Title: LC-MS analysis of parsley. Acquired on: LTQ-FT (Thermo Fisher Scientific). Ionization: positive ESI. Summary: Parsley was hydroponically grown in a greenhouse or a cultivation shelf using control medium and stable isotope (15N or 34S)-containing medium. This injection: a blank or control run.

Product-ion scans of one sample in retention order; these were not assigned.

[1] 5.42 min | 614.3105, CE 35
| m/z | rel. int. |
|---|---|
| 220.9957 | 16 |
| 265.2867 | 10 |
| 287.2162 | 9 |
| 386.8697 | 8 |
| 394.0248 | 16 |
| 459.3655 | 40 |
| 477.9095 | 22 |
| 527.7503 | 21 |
| 539.6904 | 6 |
| 543.8657 | 17 |
| 548.7809 | 27 |
| 550.4729 | 19 |
| 552.4383 | 30 |
| 559.7178 | 8 |
| 567.7060 | 60 |
| 570.7271 | 14 |
| 572.7143 | 100 |
| 578.4612 | 15 |
| 582.1296 | 22 |
| 596.8427 | 19 |
| 598.6942 | 6 |

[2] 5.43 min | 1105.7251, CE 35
| m/z | rel. int. |
|---|---|
| 1059.2776 | 82 |
| 1079.4105 | 22 |
| 1087.2007 | 81 |
| 1097.7021 | 100 |

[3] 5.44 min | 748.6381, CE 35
| m/z | rel. int. |
|---|---|
| 620.6086 | 17 |
| 634.6170 | 11 |
| 642.3431 | 9 |
| 691.2287 | 87 |
| 719.6951 | 40 |
| 730.2453 | 35 |
| 731.1514 | 100 |
| 732.7201 | 42 |

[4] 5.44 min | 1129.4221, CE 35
| m/z | rel. int. |
|---|---|
| 1085.5559 | 17 |
| 1101.3010 | 19 |
| 1107.3120 | 100 |
| 1111.6577 | 71 |

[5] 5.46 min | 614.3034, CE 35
| m/z | rel. int. |
|---|---|
| 263.8762 | 23 |
| 309.2910 | 9 |
| 314.2574 | 39 |
| 371.2982 | 86 |
| 434.2422 | 60 |
| 461.3557 | 41 |
| 466.2765 | 56 |
| 523.5672 | 21 |
| 525.1669 | 30 |
| 529.9841 | 17 |
| 534.9705 | 26 |
| 541.5712 | 11 |
| 551.6335 | 29 |
| 554.9046 | 15 |
| 556.9625 | 90 |
| 558.6157 | 28 |
| 568.3552 | 53 |
| 572.6340 | 23 |
| 578.6454 | 33 |
| 584.7432 | 42 |
| 585.9039 | 31 |
| 587.9374 | 100 |
| 595.6993 | 61 |
| 596.7322 | 75 |
| 601.4086 | 42 |
| 602.9699 | 65 |
| 604.5259 | 77 |

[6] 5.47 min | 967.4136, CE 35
| m/z | rel. int. |
|---|---|
| 697.7607 | 39 |
| 920.6480 | 55 |
| 949.2922 | 100 |
| 958.4565 | 35 |

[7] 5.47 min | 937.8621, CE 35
| m/z | rel. int. |
|---|---|
| 417.1306 | 32 |
| 433.3616 | 44 |
| 449.1854 | 33 |
| 631.5773 | 24 |
| 665.7112 | 26 |
| 891.5018 | 21 |
| 894.2759 | 93 |
| 917.5969 | 57 |
| 919.3747 | 100 |

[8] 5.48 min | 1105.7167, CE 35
| m/z | rel. int. |
|---|---|
| 1049.4504 | 100 |
| 1069.6340 | 72 |
| 1102.3162 | 27 |

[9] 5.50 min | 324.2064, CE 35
| m/z | rel. int. |
|---|---|
| 268.1610 | 100 |

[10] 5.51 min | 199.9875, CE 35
| m/z | rel. int. |
|---|---|
| 158.9185 | 100 |

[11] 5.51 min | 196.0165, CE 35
| m/z | rel. int. |
|---|---|
| 89.0324 | 8 |
| 133.1224 | 6 |
| 137.9836 | 47 |
| 139.0243 | 6 |
| 151.8861 | 7 |
| 154.9509 | 100 |
| 178.0718 | 9 |

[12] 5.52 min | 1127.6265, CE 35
| m/z | rel. int. |
|---|---|
| 682.1661 | 32 |
| 846.4578 | 28 |
| 1031.0909 | 100 |
| 1066.3601 | 77 |
| 1080.6462 | 30 |
| 1092.5188 | 42 |
| 1109.3010 | 16 |
